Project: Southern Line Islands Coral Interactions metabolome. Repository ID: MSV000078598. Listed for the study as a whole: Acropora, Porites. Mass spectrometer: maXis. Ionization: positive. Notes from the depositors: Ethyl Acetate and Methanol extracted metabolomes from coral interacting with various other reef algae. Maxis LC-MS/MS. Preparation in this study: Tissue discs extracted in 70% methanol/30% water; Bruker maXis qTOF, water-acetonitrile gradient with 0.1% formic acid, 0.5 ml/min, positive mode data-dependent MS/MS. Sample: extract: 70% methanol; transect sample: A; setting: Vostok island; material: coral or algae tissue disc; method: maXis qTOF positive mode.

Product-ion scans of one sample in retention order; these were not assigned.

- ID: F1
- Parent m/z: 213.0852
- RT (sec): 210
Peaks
124.975/45%
131.927/35%
136.925/44%
138.964/50%
141.957/50%
148.988/26%
150.960/44%
154.911/35%
156.956/30%
156.974/39%
166.963/58%
167.068/100%
168.978/37%
174.963/29%
174.992/24%
178.939/38%
180.915/22%
194.957/39%
END

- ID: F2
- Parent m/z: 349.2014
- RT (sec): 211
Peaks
120.082/88%
126.061/32%
136.070/64%
158.930/78%
160.134/100%
183.066/72%
185.907/92%
191.003/70%
205.126/96%
216.023/30%
226.069/54%
227.067/88%
236.910/70%
240.067/96%
278.902/84%
281.117/84%
286.835/44%
290.902/100%
296.342/12%
306.041/34%
320.872/54%
347.186/72%
END

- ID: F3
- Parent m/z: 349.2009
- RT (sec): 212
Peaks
127.024/57%
134.941/54%
135.113/77%
140.081/70%
153.123/52%
162.016/70%
167.115/66%
180.099/44%
182.073/49%
187.087/66%
188.123/74%
194.044/74%
207.113/61%
218.235/70%
222.902/34%
232.923/77%
245.070/62%
258.927/59%
259.914/64%
270.988/100%
272.852/64%
274.730/46%
283.049/43%
289.881/36%
291.904/66%
297.144/59%
302.867/70%
309.050/46%
END

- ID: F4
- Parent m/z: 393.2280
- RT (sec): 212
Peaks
149.022/59%
151.044/100%
187.095/57%
218.882/57%
225.176/76%
231.110/54%
235.076/41%
248.764/9%
261.125/78%
271.877/76%
279.860/61%
286.071/81%
297.879/52%
309.985/43%
311.191/52%
317.037/50%
320.890/59%
332.836/46%
334.152/69%
345.212/85%
356.876/63%
END

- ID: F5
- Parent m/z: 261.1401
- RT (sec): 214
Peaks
95.060/28%
105.073/31%
119.123/34%
120.089/33%
126.039/32%
127.029/29%
131.060/9%
145.100/41%
146.114/41%
154.935/38%
157.915/44%
164.070/23%
164.968/100%
197.117/30%
198.930/38%
201.992/28%
216.937/33%
218.935/27%
222.923/30%
234.946/24%
236.960/34%
242.943/24%
242.968/27%
244.933/27%
END

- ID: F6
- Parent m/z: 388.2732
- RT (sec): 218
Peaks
133.087/45%
146.111/42%
155.079/31%
164.049/46%
178.126/37%
179.115/42%
201.045/39%
202.853/34%
205.131/100%
206.134/51%
207.119/47%
207.153/42%
213.105/31%
278.895/38%
282.119/33%
283.039/34%
287.335/40%
293.859/40%
294.054/33%
297.339/49%
308.148/40%
311.384/45%
319.874/37%
319.917/60%
329.186/35%
335.868/36%
336.883/54%
357.151/38%
END

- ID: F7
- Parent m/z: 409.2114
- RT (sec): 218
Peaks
116.943/32%
124.038/36%
129.105/44%
164.070/48%
186.116/33%
205.138/39%
235.127/49%
251.092/42%
258.152/31%
266.083/50%
303.983/42%
304.032/36%
305.105/36%
305.891/49%
308.927/41%
320.897/42%
321.204/34%
328.951/40%
340.906/31%
349.169/37%
363.145/42%
363.878/32%
376.117/38%
382.124/37%
388.261/37%
401.786/31%
407.185/100%
407.250/33%
END

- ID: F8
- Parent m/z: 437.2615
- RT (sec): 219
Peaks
144.076/47%
159.093/80%
167.154/56%
169.092/30%
174.116/39%
210.077/58%
213.221/15%
241.086/58%
246.996/68%
252.102/100%
263.117/52%
284.008/76%
324.817/45%
329.840/45%
329.869/76%
337.888/52%
356.155/36%
361.270/38%
363.954/49%
365.817/49%
374.074/23%
377.021/42%
389.234/50%
400.012/61%
416.468/18%
422.215/45%
435.258/39%
END

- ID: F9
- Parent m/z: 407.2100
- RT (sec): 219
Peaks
138.064/75%
163.069/58%
166.051/70%
190.912/100%
205.127/60%
211.053/81%
228.991/63%
243.909/58%
244.871/58%
285.351/81%
295.120/72%
295.996/84%
296.133/56%
300.140/60%
305.150/58%
307.017/58%
309.197/82%
320.241/54%
320.911/61%
321.218/68%
331.208/77%
340.370/81%
346.178/63%
349.187/61%
350.170/58%
364.163/77%
405.184/56%
405.220/67%
END

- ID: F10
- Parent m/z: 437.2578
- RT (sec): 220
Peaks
164.920/67%
167.066/69%
183.152/66%
196.087/57%
209.987/80%
220.942/75%
221.126/82%
239.041/66%
252.039/38%
255.107/48%
258.072/57%
260.213/51%
265.966/74%
285.882/48%
314.811/74%
335.125/77%
336.916/62%
342.840/52%
361.115/75%
365.409/66%
377.172/52%
380.830/56%
389.879/54%
390.779/100%
400.180/57%
419.842/66%
421.499/61%
421.679/46%
END

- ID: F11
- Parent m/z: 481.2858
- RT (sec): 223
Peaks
123.074/60%
127.089/57%
158.915/52%
197.133/73%
198.999/48%
217.075/50%
311.975/87%
325.973/47%
327.289/62%
329.948/48%
338.975/88%
348.659/100%
356.072/57%
357.854/58%
358.250/62%
360.873/70%
363.661/78%
363.851/57%
364.181/45%
367.032/98%
378.239/67%
378.870/50%
384.037/72%
385.052/47%
393.666/75%
397.993/48%
440.924/80%
451.176/60%
END

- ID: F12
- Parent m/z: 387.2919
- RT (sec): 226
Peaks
120.056/8%
160.094/7%
178.119/35%
205.128/100%
205.792/7%
206.133/19%
230.925/15%
247.860/20%
262.904/24%
265.858/17%
272.997/15%
277.103/14%
277.196/10%
283.883/23%
287.827/16%
289.931/21%
316.880/17%
318.214/13%
326.868/6%
328.233/22%
331.099/21%
334.862/12%
343.184/12%
352.864/23%
359.856/21%
END

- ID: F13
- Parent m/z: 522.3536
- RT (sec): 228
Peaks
68.889/40%
113.062/59%
114.132/56%
117.091/34%
169.128/46%
191.038/44%
198.126/44%
201.087/52%
229.153/63%
246.096/48%
297.078/48%
322.961/39%
324.117/37%
326.206/100%
343.911/33%
352.816/62%
363.054/49%
374.205/47%
381.813/44%
382.863/38%
387.908/39%
420.862/46%
425.230/39%
426.294/43%
435.225/43%
442.475/37%
445.873/74%
520.052/34%
END

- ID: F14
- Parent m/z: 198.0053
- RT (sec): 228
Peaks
97.955/43%
104.060/37%
116.932/32%
120.965/45%
122.946/71%
129.966/34%
134.934/30%
136.972/27%
137.973/21%
138.949/100%
138.965/75%
139.039/19%
139.951/73%
140.958/100%
148.959/39%
150.958/37%
156.963/85%
158.967/28%
174.974/56%
174.993/44%
175.973/48%
176.977/33%
188.921/18%
END

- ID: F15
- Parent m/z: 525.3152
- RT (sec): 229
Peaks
161.088/65%
164.917/61%
166.051/96%
169.138/57%
196.951/74%
197.127/61%
205.127/78%
217.136/74%
229.156/85%
240.097/76%
251.127/91%
261.128/61%
296.924/100%
298.181/69%
326.203/52%
345.200/57%
370.322/67%
372.801/59%
372.916/85%
394.146/78%
399.948/72%
401.004/67%
410.841/67%
413.261/78%
423.241/67%
433.188/59%
443.829/74%
463.824/61%
END

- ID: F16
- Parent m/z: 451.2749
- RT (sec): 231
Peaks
189.093/70%
195.051/86%
202.048/72%
232.923/60%
240.184/97%
266.986/54%
267.122/60%
268.057/53%
270.179/70%
271.021/70%
280.856/60%
289.024/63%
298.862/67%
321.121/54%
337.120/75%
342.138/98%
342.945/72%
344.180/95%
348.916/63%
349.184/91%
349.414/58%
351.844/77%
363.202/91%
390.830/81%
394.383/91%
398.839/79%
449.193/61%
449.221/100%
END

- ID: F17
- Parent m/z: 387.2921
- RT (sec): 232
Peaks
99.079/11%
148.115/9%
178.116/14%
189.129/8%
194.904/8%
205.130/100%
206.131/15%
210.894/12%
215.941/12%
232.088/10%
234.919/9%
262.888/9%
267.064/9%
267.122/9%
270.114/9%
278.081/9%
285.119/10%
290.915/11%
303.192/11%
303.338/9%
303.882/10%
318.949/9%
328.872/9%
336.868/12%
338.360/9%
340.167/10%
362.815/9%
363.278/8%
END

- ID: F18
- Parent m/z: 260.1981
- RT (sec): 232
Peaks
91.070/39%
99.079/29%
101.947/35%
115.963/35%
135.080/44%
136.918/100%
152.953/42%
159.008/38%
164.963/12%
165.027/34%
198.121/50%
198.918/44%
198.945/40%
199.924/26%
204.944/43%
212.104/29%
212.144/30%
212.913/50%
214.951/29%
216.932/48%
218.950/32%
219.935/18%
227.868/48%
234.945/62%
238.887/33%
244.936/9%
254.942/18%
END

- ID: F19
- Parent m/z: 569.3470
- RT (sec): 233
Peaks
135.089/73%
142.931/82%
196.103/52%
288.862/60%
301.068/48%
303.116/62%
306.856/72%
346.974/78%
357.828/53%
373.162/63%
398.386/67%
404.343/82%
404.984/52%
412.828/100%
423.299/67%
427.807/58%
436.779/38%
444.055/57%
456.961/45%
461.294/77%
465.270/73%
484.839/70%
485.834/82%
493.776/57%
498.484/48%
505.848/62%
527.980/77%
552.254/52%
END

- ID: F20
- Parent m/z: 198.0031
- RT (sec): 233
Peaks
100.952/30%
116.928/22%
117.928/22%
120.954/43%
134.939/43%
138.950/100%
139.952/33%
140.957/24%
146.952/21%
152.997/26%
154.931/34%
156.931/30%
156.962/52%
164.909/29%
169.071/29%
171.106/27%
174.977/78%
175.002/29%
175.965/34%
176.977/35%
END

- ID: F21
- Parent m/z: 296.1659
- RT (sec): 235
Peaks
106.061/33%
114.091/65%
116.107/33%
116.930/26%
133.908/33%
147.025/36%
160.134/26%
164.927/35%
167.872/48%
176.052/29%
185.115/100%
193.063/24%
213.111/36%
213.940/36%
219.103/27%
234.914/35%
236.892/26%
236.990/39%
240.014/33%
243.919/32%
251.051/30%
257.242/26%
263.107/27%
264.938/45%
269.914/40%
270.857/33%
278.899/27%
284.884/36%
END

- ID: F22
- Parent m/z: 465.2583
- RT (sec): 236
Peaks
91.057/56%
158.081/98%
164.034/74%
170.986/65%
179.067/85%
199.865/59%
201.138/96%
230.055/83%
235.069/93%
236.855/83%
250.147/81%
254.894/67%
258.978/67%
274.904/74%
302.174/100%
311.104/80%
311.247/61%
341.961/78%
349.831/72%
351.419/68%
353.160/59%
358.857/67%
374.922/76%
395.329/56%
397.866/87%
418.864/68%
422.890/72%
451.248/59%
END

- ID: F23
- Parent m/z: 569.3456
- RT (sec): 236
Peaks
131.069/58%
131.124/25%
166.059/76%
194.996/56%
233.166/56%
247.125/39%
265.097/34%
282.012/47%
303.019/76%
337.874/100%
338.155/86%
349.039/25%
350.010/31%
389.156/58%
392.773/56%
397.013/51%
398.374/76%
407.106/56%
443.808/46%
452.772/49%
456.830/44%
470.825/56%
502.135/53%
503.675/31%
504.234/44%
507.013/44%
530.151/36%
567.319/53%
END

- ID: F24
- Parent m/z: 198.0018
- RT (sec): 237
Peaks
116.934/51%
120.952/100%
122.946/36%
133.066/32%
137.976/48%
138.953/60%
140.962/31%
143.942/37%
148.957/26%
156.966/29%
158.973/40%
161.905/37%
166.956/30%
168.965/51%
174.968/46%
182.877/26%
END

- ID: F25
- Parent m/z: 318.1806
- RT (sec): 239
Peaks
173.098/18%
178.120/27%
184.010/18%
196.131/18%
202.114/22%
205.056/26%
205.130/100%
206.136/24%
207.013/10%
214.899/24%
225.116/12%
232.058/38%
234.067/24%
235.149/18%
236.873/23%
239.198/22%
247.084/23%
248.745/11%
258.168/23%
264.905/22%
280.857/12%
292.908/18%
298.185/11%
316.187/27%
END

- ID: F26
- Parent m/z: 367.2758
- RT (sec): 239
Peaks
154.985/11%
183.149/12%
185.114/100%
185.140/11%
185.959/9%
187.079/15%
187.098/6%
189.121/7%
205.127/23%
207.133/14%
213.088/15%
216.885/11%
216.914/14%
225.101/13%
232.932/15%
238.890/10%
251.089/13%
253.828/15%
278.915/17%
283.877/5%
284.870/13%
308.057/13%
309.904/7%
322.307/12%
329.956/16%
END

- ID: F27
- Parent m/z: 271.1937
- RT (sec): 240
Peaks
113.060/33%
123.012/31%
123.083/34%
128.947/34%
142.078/44%
158.930/37%
171.113/46%
180.129/36%
182.092/24%
183.101/59%
184.110/97%
185.119/83%
186.127/63%
190.945/33%
197.122/30%
197.880/39%
198.128/100%
199.122/28%
210.934/33%
211.143/21%
211.936/26%
226.159/49%
227.115/24%
227.157/44%
232.862/24%
245.937/30%
251.272/21%
254.145/28%
END

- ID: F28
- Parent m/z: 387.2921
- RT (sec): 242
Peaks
178.119/35%
179.124/6%
205.130/100%
206.134/10%
END

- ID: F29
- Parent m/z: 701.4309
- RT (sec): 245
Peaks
135.085/93%
172.071/100%
205.133/98%
227.950/80%
257.108/84%
368.227/67%
368.402/76%
416.846/56%
446.883/64%
462.099/91%
479.720/71%
514.137/89%
522.675/64%
535.835/100%
539.721/71%
549.821/62%
562.706/58%
568.244/73%
571.808/73%
574.367/89%
578.946/96%
587.280/71%
592.011/60%
619.333/80%
657.341/67%
680.417/69%
692.814/67%
699.373/78%
END

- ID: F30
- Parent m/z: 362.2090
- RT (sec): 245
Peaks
102.070/17%
133.087/17%
156.137/100%
178.019/15%
178.120/12%
183.149/52%
195.110/12%
205.136/17%
206.126/11%
230.932/14%
247.159/13%
252.925/16%
268.155/11%
276.120/13%
282.878/11%
283.173/12%
284.192/11%
294.833/19%
300.885/14%
306.954/19%
307.889/11%
319.896/15%
323.219/12%
326.947/14%
335.241/11%
336.949/12%
359.691/14%
360.269/12%
END

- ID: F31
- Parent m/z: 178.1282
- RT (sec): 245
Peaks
97.967/40%
101.945/100%
107.070/44%
115.052/10%
116.928/37%
117.929/41%
120.954/37%
121.068/51%
123.950/41%
134.942/44%
135.940/40%
136.979/42%
137.112/30%
139.947/48%
151.012/37%
158.965/34%
163.993/49%
END

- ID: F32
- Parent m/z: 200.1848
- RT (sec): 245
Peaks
101.949/42%
110.052/38%
114.954/37%
116.972/40%
120.953/41%
120.981/36%
122.951/32%
127.009/35%
133.098/39%
134.945/51%
138.961/67%
140.962/25%
150.951/36%
156.962/100%
157.955/24%
158.971/69%
159.998/31%
166.963/35%
174.972/14%
176.972/21%
196.042/12%
END

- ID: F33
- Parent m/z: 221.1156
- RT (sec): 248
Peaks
62.013/30%
95.054/38%
101.039/31%
107.045/37%
110.994/34%
115.003/32%
120.924/38%
120.996/27%
122.948/31%
139.039/98%
140.036/50%
141.018/31%
142.183/36%
145.036/30%
149.059/24%
153.055/35%
157.060/26%
158.048/26%
159.938/37%
161.047/26%
171.068/100%
176.984/55%
189.079/31%
193.069/35%
194.087/65%
200.062/26%
202.077/32%
212.092/62%
END

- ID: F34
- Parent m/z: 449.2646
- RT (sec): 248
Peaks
131.090/28%
138.132/26%
159.116/20%
193.052/23%
205.133/22%
210.920/20%
240.090/70%
240.118/28%
241.094/28%
258.100/77%
258.316/20%
260.104/23%
263.110/19%
265.100/23%
265.134/34%
267.099/58%
267.184/21%
269.104/23%
271.182/20%
276.140/20%
285.110/100%
286.118/20%
293.106/26%
309.127/30%
312.816/20%
349.218/22%
358.887/25%
391.236/27%
END

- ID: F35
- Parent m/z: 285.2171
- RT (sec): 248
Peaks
100.989/41%
121.966/38%
130.960/42%
132.997/42%
138.128/100%
147.116/45%
164.925/39%
167.120/56%
173.130/43%
176.956/41%
185.129/88%
192.099/47%
196.114/44%
203.135/46%
205.120/54%
210.100/45%
223.134/52%
224.139/82%
228.113/49%
238.881/45%
240.093/43%
241.152/56%
244.943/79%
246.128/70%
255.814/59%
258.098/95%
266.284/39%
281.114/43%
END

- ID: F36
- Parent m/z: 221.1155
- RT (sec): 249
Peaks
96.994/48%
101.953/38%
102.993/52%
117.931/51%
134.941/35%
139.040/90%
140.036/40%
140.961/35%
147.029/54%
152.945/48%
157.050/38%
157.091/34%
165.017/38%
166.049/45%
171.065/51%
172.024/41%
175.060/71%
176.060/25%
179.926/49%
181.953/43%
184.069/28%
189.077/35%
192.069/35%
194.082/100%
195.090/34%
198.954/39%
207.090/89%
212.097/46%
END

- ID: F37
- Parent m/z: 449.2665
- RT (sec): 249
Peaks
100.025/41%
132.078/34%
138.128/40%
205.124/65%
219.094/37%
225.101/35%
238.841/34%
240.089/86%
241.086/38%
245.195/35%
248.033/36%
248.933/44%
258.101/100%
263.098/32%
265.142/39%
267.101/78%
267.152/55%
276.111/59%
286.118/41%
297.014/42%
318.186/45%
322.900/35%
330.969/48%
361.357/34%
376.870/42%
391.228/33%
419.161/33%
438.499/35%
END

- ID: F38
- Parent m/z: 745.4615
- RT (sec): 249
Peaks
127.083/98%
133.084/100%
251.105/71%
387.281/44%
394.866/76%
419.047/69%
419.822/64%
430.356/53%
488.312/64%
494.325/80%
532.963/69%
540.896/42%
544.940/69%
550.371/44%
550.852/80%
563.405/44%
617.215/60%
628.825/80%
632.339/96%
638.852/87%
639.919/62%
644.782/47%
663.633/49%
675.680/91%
676.881/73%
736.478/38%
739.884/71%
742.241/84%
END

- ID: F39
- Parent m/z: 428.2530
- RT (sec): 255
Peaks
133.086/84%
185.167/77%
186.051/67%
199.176/58%
222.148/70%
223.072/60%
226.963/82%
237.146/63%
248.161/63%
249.099/84%
250.910/70%
266.128/65%
293.099/68%
301.165/74%
301.828/70%
309.866/79%
322.972/72%
330.676/84%
336.908/68%
341.884/65%
349.385/95%
353.358/81%
364.197/84%
367.128/60%
380.372/60%
382.222/81%
400.905/100%
412.284/68%
END

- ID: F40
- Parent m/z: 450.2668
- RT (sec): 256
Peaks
129.051/95%
133.085/74%
163.069/78%
239.300/97%
270.925/67%
272.928/78%
287.851/72%
313.052/81%
325.068/76%
332.245/78%
357.968/69%
360.873/81%
363.802/76%
368.892/74%
371.806/69%
377.887/78%
390.181/90%
391.259/86%
391.287/72%
394.301/100%
396.810/95%
403.311/84%
412.291/69%
414.302/90%
414.849/81%
432.890/74%
447.243/84%
447.750/79%
END

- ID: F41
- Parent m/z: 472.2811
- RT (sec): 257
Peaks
116.915/58%
144.077/87%
146.104/100%
147.119/81%
165.129/63%
166.086/71%
177.112/63%
191.124/69%
205.133/58%
208.108/63%
257.114/58%
259.988/66%
288.916/68%
305.154/74%
313.111/81%
318.978/63%
321.075/81%
325.100/60%
342.919/81%
355.063/73%
387.156/84%
389.922/60%
390.921/71%
393.866/76%
396.846/65%
405.341/77%
420.070/65%
469.746/76%
END

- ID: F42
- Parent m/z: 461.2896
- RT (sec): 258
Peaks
124.076/71%
133.085/100%
141.051/54%
144.076/65%
166.085/63%
185.121/49%
187.098/78%
205.127/94%
303.213/58%
337.256/66%
345.216/49%
350.140/54%
350.837/73%
366.903/49%
370.886/62%
385.169/62%
387.332/49%
401.307/67%
403.292/53%
406.837/49%
407.347/52%
412.416/70%
420.772/52%
426.142/58%
428.726/51%
437.237/76%
455.729/52%
458.729/54%
END

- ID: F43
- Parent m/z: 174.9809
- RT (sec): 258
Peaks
48.059/91%
94.899/71%
108.059/86%
117.055/86%
134.939/61%
136.947/98%
138.952/75%
139.107/43%
140.961/100%
142.078/98%
142.960/68%
156.958/68%
158.048/73%
165.014/62%
170.958/89%
172.084/46%
END

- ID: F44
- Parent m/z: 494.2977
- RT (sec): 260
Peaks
116.848/59%
144.076/62%
176.007/50%
177.113/54%
284.927/41%
285.176/35%
290.997/50%
321.129/38%
323.881/41%
327.196/38%
342.090/42%
350.424/55%
351.374/60%
369.220/58%
371.016/51%
373.855/69%
378.995/49%
380.135/49%
394.973/75%
423.066/36%
437.320/39%
438.791/46%
450.805/54%
461.235/75%
471.184/41%
491.260/100%
492.234/40%
492.274/38%
END

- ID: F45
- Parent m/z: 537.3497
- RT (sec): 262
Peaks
117.094/71%
169.999/57%
217.128/67%
261.109/67%
269.029/57%
298.886/74%
303.085/50%
309.126/55%
370.855/43%
373.805/59%
376.774/59%
398.775/45%
403.899/64%
406.857/62%
411.915/48%
422.166/81%
427.157/64%
436.846/45%
439.291/78%
448.863/76%
456.792/91%
476.791/72%
495.569/65%
501.761/72%
502.291/84%
526.280/57%
535.264/65%
535.317/100%
END

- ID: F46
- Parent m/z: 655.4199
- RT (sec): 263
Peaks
107.966/74%
222.876/52%
247.096/28%
261.145/52%
297.185/76%
306.888/63%
359.057/100%
387.027/89%
392.291/67%
408.879/59%
411.862/72%
446.900/61%
450.817/37%
453.776/59%
491.757/76%
500.562/22%
510.771/63%
510.978/87%
526.682/52%
553.818/41%
570.818/46%
582.932/30%
592.757/61%
606.350/69%
622.621/22%
628.830/48%
653.504/74%
653.677/28%
END

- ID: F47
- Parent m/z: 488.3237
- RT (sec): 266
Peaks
152.063/75%
198.247/77%
314.885/66%
319.195/68%
327.059/79%
332.869/74%
366.007/100%
374.178/85%
375.797/89%
376.828/75%
378.859/83%
386.819/66%
390.814/96%
392.816/68%
393.266/72%
401.846/70%
410.846/81%
414.282/89%
415.846/92%
418.062/81%
418.819/77%
427.742/81%
428.854/98%
429.844/83%
431.281/66%
443.372/74%
473.273/94%
485.110/81%
END

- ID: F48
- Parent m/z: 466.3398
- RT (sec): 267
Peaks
91.058/33%
158.085/31%
161.133/30%
166.128/31%
175.119/39%
187.147/32%
197.132/30%
211.146/45%
213.163/37%
215.179/31%
227.145/48%
227.173/51%
228.145/57%
229.156/52%
243.024/37%
249.150/33%
277.176/31%
281.194/39%
311.030/31%
318.125/35%
320.240/79%
330.882/37%
337.253/100%
350.777/40%
412.282/75%
413.284/66%
463.294/55%
464.289/67%
END

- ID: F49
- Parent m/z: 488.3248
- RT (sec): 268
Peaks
97.024/60%
170.058/73%
223.146/81%
260.136/79%
279.115/77%
300.164/63%
310.121/69%
326.188/58%
330.889/85%
337.149/67%
338.283/85%
350.796/65%
372.866/73%
384.907/96%
391.149/60%
394.814/69%
410.833/88%
412.843/67%
412.881/60%
413.267/75%
426.327/100%
428.860/60%
453.229/71%
459.829/71%
466.856/63%
467.820/77%
473.294/85%
486.756/79%
END

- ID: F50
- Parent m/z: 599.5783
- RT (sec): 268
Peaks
140.143/84%
145.047/67%
178.118/100%
183.101/77%
188.109/90%
261.071/69%
323.176/86%
375.172/67%
376.245/77%
410.772/65%
422.849/78%
460.404/67%
466.783/86%
475.944/63%
487.441/82%
497.809/80%
508.044/67%
509.054/71%
509.198/84%
510.276/86%
524.802/71%
530.242/63%
538.986/77%
550.997/82%
568.220/78%
586.243/71%
597.345/80%
597.428/73%
END

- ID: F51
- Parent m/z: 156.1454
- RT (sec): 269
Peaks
95.062/31%
106.988/37%
108.026/23%
116.923/31%
117.937/36%
124.970/100%
129.982/54%
137.931/26%
142.059/38%
END
